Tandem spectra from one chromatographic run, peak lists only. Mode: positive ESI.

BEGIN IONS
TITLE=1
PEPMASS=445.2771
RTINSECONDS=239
123.077 18
143.105 22
149.096 12
153.091 16
180.104 16
240.058 13
261.108 15
299.154 13
319.169 15
412.280 13
425.303 14
443.199 25
443.269 14
445.277 999
END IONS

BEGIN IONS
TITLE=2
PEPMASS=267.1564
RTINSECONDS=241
106.038 25
108.047 22
112.089 24
135.118 39
165.049 25
189.088 28
194.104 24
206.150 28
223.075 22
251.166 30
254.106 24
257.083 26
261.109 22
267.157 999
END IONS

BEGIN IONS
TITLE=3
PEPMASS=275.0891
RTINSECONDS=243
90.994 67
95.050 86
95.082 95
111.080 135
147.103 70
163.144 93
168.109 65
171.116 98
183.117 74
213.043 65
248.172 81
256.181 65
273.169 79
275.090 999
END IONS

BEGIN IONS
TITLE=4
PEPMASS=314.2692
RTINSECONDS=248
119.083 24
142.119 22
142.159 999
143.162 89
149.059 783
150.061 79
154.122 307
172.133 917
173.135 74
296.260 26
314.269 728
END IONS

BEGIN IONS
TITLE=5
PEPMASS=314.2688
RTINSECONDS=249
81.068 27
105.031 67
125.093 25
142.158 240
149.059 546
150.062 48
154.122 189
172.133 428
173.132 41
278.247 50
279.230 45
296.257 172
297.254 36
314.269 999
END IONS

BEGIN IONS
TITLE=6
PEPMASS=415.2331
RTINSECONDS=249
86.096 475
97.099 532
125.095 794
149.056 459
171.102 540
241.153 459
242.128 672
263.056 401
288.126 467
313.198 712
371.240 999
397.258 401
413.224 769
413.258 704
END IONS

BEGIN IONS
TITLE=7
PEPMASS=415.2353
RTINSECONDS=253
83.082 101
97.098 144
109.099 126
125.097 258
149.060 99
171.102 116
175.116 159
189.110 240
190.117 116
216.105 172
227.128 225
399.083 109
413.308 114
415.231 999
END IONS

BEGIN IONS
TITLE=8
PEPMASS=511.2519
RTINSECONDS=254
123.081 164
123.114 78
169.088 102
261.149 110
267.118 220
286.089 80
323.150 132
476.161 84
508.344 185
509.028 106
509.266 203
509.312 82
509.350 129
511.253 999
END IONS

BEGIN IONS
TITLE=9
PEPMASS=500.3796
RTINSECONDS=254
117.090 791
118.091 54
175.133 648
176.134 64
233.174 271
234.176 78
251.186 121
291.214 136
309.225 68
425.306 46
483.278 55
483.355 999
484.355 303
500.384 505
END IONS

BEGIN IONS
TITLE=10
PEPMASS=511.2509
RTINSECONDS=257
95.083 36
107.083 29
125.061 34
155.089 34
183.102 32
252.127 31
293.117 39
323.144 32
478.279 32
495.305 31
508.353 48
509.271 104
509.299 64
511.253 999
END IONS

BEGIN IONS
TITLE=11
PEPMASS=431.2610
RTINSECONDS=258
123.077 42
149.102 43
152.995 41
179.113 49
209.118 66
237.117 59
245.143 78
396.307 67
397.311 42
410.251 42
411.237 55
429.240 53
429.267 51
431.260 999
END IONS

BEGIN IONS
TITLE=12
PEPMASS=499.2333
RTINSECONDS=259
117.090 228
175.130 248
291.149 131
323.171 117
379.186 183
393.207 129
397.207 178
421.196 160
439.212 299
481.341 180
483.359 224
497.197 120
497.261 135
499.234 999
END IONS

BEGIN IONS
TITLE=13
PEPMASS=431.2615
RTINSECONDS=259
99.063 63
122.104 74
163.144 64
179.106 92
227.182 70
237.109 87
308.191 64
397.221 67
414.302 102
415.235 67
429.098 79
429.254 92
429.305 71
431.260 999
END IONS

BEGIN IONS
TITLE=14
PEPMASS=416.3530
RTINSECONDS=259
111.076 120
119.084 212
155.105 130
158.101 114
230.119 253
245.136 117
253.159 114
255.213 149
342.197 126
358.242 107
397.264 133
399.249 193
414.266 199
416.354 999
END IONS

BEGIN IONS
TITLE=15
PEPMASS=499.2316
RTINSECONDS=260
95.047 193
117.090 156
143.084 120
175.125 146
320.234 114
379.186 104
393.208 116
403.182 110
421.198 145
439.208 252
440.231 106
481.337 104
483.352 131
499.234 999
END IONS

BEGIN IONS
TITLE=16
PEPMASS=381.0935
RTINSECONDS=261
125.094 157
127.111 116
149.136 77
169.104 77
173.112 118
209.117 94
233.074 208
238.097 81
247.165 81
322.200 74
361.271 114
363.263 92
379.212 219
381.096 999
END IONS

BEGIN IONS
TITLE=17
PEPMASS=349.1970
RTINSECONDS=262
107.084 39
113.983 38
157.103 42
163.071 37
187.098 45
219.140 42
279.258 42
284.173 39
332.155 38
339.088 39
347.150 45
347.176 98
347.265 71
349.196 999
END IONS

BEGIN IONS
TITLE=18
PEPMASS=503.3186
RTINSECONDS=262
115.074 12
117.088 20
135.115 15
467.325 12
483.350 24
500.224 13
500.268 10
500.364 11
501.236 13
501.272 17
501.302 22
501.327 20
501.378 12
503.319 999
END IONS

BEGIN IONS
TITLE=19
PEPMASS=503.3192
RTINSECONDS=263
111.051 18
111.078 25
143.110 25
147.079 35
201.124 28
356.180 29
377.232 22
379.074 23
484.106 25
485.266 31
501.247 30
501.284 43
501.317 21
503.319 999
END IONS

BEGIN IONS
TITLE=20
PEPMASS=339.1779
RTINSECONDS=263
337.105 999
339.178 203
END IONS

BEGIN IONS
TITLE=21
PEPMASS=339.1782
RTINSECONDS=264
337.105 999
337.201 22
337.240 23
339.176 141
END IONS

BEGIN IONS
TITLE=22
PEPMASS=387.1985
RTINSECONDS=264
83.047 55
121.063 56
126.093 53
211.074 88
243.211 62
340.280 77
341.198 106
349.284 61
367.297 94
371.234 53
385.137 68
385.241 70
385.304 185
387.200 999
END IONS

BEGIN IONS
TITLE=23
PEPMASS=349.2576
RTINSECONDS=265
81.065 774
115.076 619
122.104 549
157.105 633
158.123 689
210.049 633
257.161 520
289.098 704
315.122 549
330.204 999
331.203 535
333.202 802
347.186 647
347.217 661
END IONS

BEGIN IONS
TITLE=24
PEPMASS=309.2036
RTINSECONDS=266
95.050 51
169.166 51
173.130 56
189.109 63
234.151 51
247.207 57
263.215 54
273.179 51
287.994 45
290.209 61
291.196 93
292.203 109
307.183 193
309.204 999
END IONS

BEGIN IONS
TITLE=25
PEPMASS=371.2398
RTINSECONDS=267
81.067 28
105.067 21
132.008 32
235.225 29
257.007 21
301.177 18
306.191 21
310.171 33
311.189 23
329.194 45
353.235 19
355.264 21
369.176 29
371.240 999
END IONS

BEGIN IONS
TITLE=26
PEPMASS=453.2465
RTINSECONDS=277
117.092 48
157.081 42
235.076 41
339.270 42
375.192 41
396.198 47
404.187 46
407.209 46
417.259 52
417.327 50
418.347 52
438.256 43
451.270 115
453.243 999
END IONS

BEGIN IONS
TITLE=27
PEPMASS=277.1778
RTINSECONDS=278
109.102 68
123.120 36
129.067 32
135.122 30
141.056 62
157.101 34
175.111 36
175.140 57
198.115 42
212.135 31
235.097 44
252.143 37
275.276 55
277.179 999
END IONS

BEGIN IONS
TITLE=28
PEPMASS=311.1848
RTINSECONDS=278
125.096 300
145.099 171
147.042 160
153.052 221
161.061 195
162.067 210
209.117 691
210.122 252
237.111 962
255.119 768
293.209 187
295.222 226
309.147 999
309.200 337
END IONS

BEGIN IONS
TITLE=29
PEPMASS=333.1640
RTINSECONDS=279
93.068 59
95.084 83
98.985 51
123.116 63
135.113 66
149.059 999
150.064 64
156.145 52
176.990 61
279.229 219
295.230 59
331.141 55
331.202 59
333.168 402
END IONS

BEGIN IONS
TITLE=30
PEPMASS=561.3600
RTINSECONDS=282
233.086 23
249.177 18
277.212 16
307.154 15
317.135 43
335.188 27
335.220 19
337.100 15
415.238 18
558.365 16
558.415 20
559.280 18
559.323 46
561.358 999
END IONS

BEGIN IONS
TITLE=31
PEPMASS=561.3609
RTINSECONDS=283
124.044 15
227.129 16
231.123 16
233.075 24
317.143 26
428.274 17
527.359 16
542.400 16
558.308 25
558.361 20
558.412 18
559.327 24
559.396 15
561.360 999
END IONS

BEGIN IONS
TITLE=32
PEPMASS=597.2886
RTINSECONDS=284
180.101 110
181.105 52
211.090 26
269.135 49
305.183 47
306.188 21
337.239 22
409.179 71
423.200 26
437.207 25
438.215 24
594.339 23
595.337 46
597.289 999
END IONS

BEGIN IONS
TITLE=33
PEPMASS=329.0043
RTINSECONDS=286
98.983 999
116.993 86
123.079 26
137.089 33
149.060 189
150.064 29
174.992 421
176.988 168
251.000 119
252.991 51
265.217 54
267.201 31
293.206 102
327.251 80
END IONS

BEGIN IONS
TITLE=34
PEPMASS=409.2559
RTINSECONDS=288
95.082 68
111.074 51
123.081 61
130.129 51
157.125 153
165.100 57
234.114 62
321.248 86
393.259 52
393.338 52
394.204 68
407.279 82
407.364 92
409.257 999
END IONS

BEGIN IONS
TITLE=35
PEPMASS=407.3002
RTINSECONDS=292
83.084 148
89.061 150
99.079 745
101.097 194
117.089 116
157.123 999
158.123 124
175.131 184
185.093 140
195.118 132
215.166 217
380.174 116
405.215 331
407.298 153
END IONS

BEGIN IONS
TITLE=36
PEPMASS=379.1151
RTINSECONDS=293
155.103 61
165.128 84
223.174 58
231.151 74
248.196 67
319.218 74
341.212 63
343.224 105
349.019 63
363.250 82
377.144 65
377.231 202
377.298 75
379.116 999
END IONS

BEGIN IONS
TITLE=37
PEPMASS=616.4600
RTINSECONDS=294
117.089 421
175.131 143
205.045 143
213.108 102
291.218 118
349.261 106
465.347 134
599.444 257
600.448 173
613.314 625
613.363 120
613.425 107
614.314 227
616.462 999
END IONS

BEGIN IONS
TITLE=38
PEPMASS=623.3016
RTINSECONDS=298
211.095 22
233.082 38
307.189 30
307.228 28
321.163 27
335.219 27
337.103 55
435.199 45
436.202 24
437.212 32
620.380 39
621.336 78
621.419 526
623.305 999
END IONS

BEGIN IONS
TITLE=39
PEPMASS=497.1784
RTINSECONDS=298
124.118 42
129.053 41
223.139 51
233.078 196
277.065 128
277.216 43
381.098 107
383.101 47
441.305 42
477.355 52
481.317 67
494.313 49
495.303 75
497.180 999
END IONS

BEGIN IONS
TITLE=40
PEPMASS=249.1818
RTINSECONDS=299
95.086 85
98.987 78
119.073 82
135.077 136
143.088 109
155.028 95
161.137 102
191.116 89
193.179 78
197.077 82
197.120 116
232.174 75
232.229 99
249.181 999
END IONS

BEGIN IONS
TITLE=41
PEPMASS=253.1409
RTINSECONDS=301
121.099 23
167.066 24
176.083 19
205.071 18
211.030 24
211.092 38
212.102 16
217.187 24
217.211 23
223.115 24
232.121 107
241.091 28
241.128 48
253.142 999
END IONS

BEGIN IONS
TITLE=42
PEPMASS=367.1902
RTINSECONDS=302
121.063 36
134.982 91
147.111 28
152.994 41
180.989 149
198.998 25
216.970 29
233.162 27
329.214 30
331.232 57
349.221 31
365.136 999
365.188 71
365.233 75
END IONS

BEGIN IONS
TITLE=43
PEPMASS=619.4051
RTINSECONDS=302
171.099 74
234.171 36
244.155 37
322.186 41
337.103 72
391.208 45
411.237 37
556.434 38
616.407 36
616.449 58
617.304 39
617.387 50
617.455 37
619.401 999
END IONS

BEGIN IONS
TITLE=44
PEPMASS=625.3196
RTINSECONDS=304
125.097 11
171.100 9
189.111 16
211.094 44
212.097 9
227.121 21
337.107 13
337.234 16
437.215 148
438.221 42
439.220 15
622.030 14
623.302 10
625.320 999
END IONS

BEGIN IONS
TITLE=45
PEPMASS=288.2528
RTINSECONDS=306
88.072 357
106.085 999
139.008 77
139.108 68
171.021 80
181.096 75
183.103 73
205.208 73
221.044 66
227.204 321
255.197 71
270.282 89
272.203 77
288.256 703
END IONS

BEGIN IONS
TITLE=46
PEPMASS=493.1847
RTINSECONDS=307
157.101 79
157.123 64
165.121 75
261.110 103
296.100 61
343.259 82
346.289 65
442.362 79
476.021 61
490.354 92
491.257 77
491.294 91
491.356 85
493.183 999
END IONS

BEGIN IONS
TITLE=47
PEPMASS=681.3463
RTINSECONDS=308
335.219 135
337.106 394
337.236 88
338.110 132
365.134 713
366.135 153
367.175 88
367.212 146
367.244 79
381.132 139
493.249 100
678.459 69
679.460 824
681.342 999
END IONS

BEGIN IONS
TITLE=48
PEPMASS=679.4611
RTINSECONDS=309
227.126 16
335.218 19
337.106 83
337.232 49
338.111 19
363.211 22
365.135 220
365.195 27
366.134 28
367.157 17
367.243 21
368.206 16
677.430 35
679.461 999
END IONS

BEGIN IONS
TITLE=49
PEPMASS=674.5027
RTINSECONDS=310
89.057 87
117.089 212
175.131 304
189.110 85
276.163 82
291.193 130
291.226 107
335.220 242
337.102 201
365.135 658
657.481 234
658.491 115
672.406 96
674.510 999
END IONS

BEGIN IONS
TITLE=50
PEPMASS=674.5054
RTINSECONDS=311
117.090 521
175.133 127
201.113 67
233.175 170
276.120 67
291.222 89
335.220 153
337.106 140
363.224 70
365.135 448
367.209 102
657.483 266
658.479 110
674.508 999
END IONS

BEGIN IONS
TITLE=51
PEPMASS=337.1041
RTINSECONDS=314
335.220 112
337.105 999
END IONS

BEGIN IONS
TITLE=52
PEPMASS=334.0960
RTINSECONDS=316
105.033 91
149.059 999
150.062 144
197.011 26
215.022 20
334.096 174
END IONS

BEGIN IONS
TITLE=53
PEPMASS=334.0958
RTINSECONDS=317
105.032 107
149.059 999
150.062 128
197.012 23
215.022 25
334.096 169
END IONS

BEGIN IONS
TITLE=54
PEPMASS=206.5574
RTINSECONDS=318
85.063 70
95.083 117
105.032 999
132.971 75
150.983 70
159.110 85
160.989 112
165.109 209
165.166 92
179.004 202
189.128 70
195.050 182
197.013 321
204.056 119
END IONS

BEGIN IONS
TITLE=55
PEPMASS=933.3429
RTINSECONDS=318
160.990 36
267.054 76
345.066 41
371.079 72
373.222 35
389.095 47
451.035 66
469.047 260
470.059 45
619.226 999
620.229 362
621.230 113
637.236 103
933.342 61
END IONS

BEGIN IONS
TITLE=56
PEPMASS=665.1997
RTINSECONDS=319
149.057 90
337.105 999
338.108 149
339.247 57
351.085 97
351.116 27
351.211 57
353.077 114
355.212 35
373.231 70
374.229 42
391.188 29
391.240 49
649.393 28
END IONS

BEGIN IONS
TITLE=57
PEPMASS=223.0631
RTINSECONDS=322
91.056 54
121.101 53
177.053 48
179.080 36
181.098 38
191.002 62
195.035 44
207.031 119
208.034 90
209.016 174
210.010 55
211.002 46
212.078 43
223.061 999
END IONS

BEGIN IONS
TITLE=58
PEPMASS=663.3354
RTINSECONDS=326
227.124 41
233.075 127
249.110 91
335.219 223
337.105 999
337.236 190
338.106 51
347.181 41
349.198 42
353.105 95
475.229 130
476.224 46
661.398 46
663.336 927
END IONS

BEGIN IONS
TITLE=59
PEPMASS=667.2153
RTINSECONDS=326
233.078 94
337.103 999
337.237 295
338.107 239
338.235 63
339.253 169
351.217 30
351.247 36
353.099 202
354.100 29
355.220 48
373.224 107
664.349 49
665.353 33
END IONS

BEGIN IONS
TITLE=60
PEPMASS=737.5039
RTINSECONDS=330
175.121 10
366.212 11
377.245 11
395.215 10
398.144 11
419.263 13
424.290 13
429.250 10
493.262 11
555.316 11
717.399 12
734.537 12
735.472 17
737.504 999
END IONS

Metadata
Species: Homo sapiens
Instrument: maXis
Sample: material: feces
Dataset: Danone fermentation study
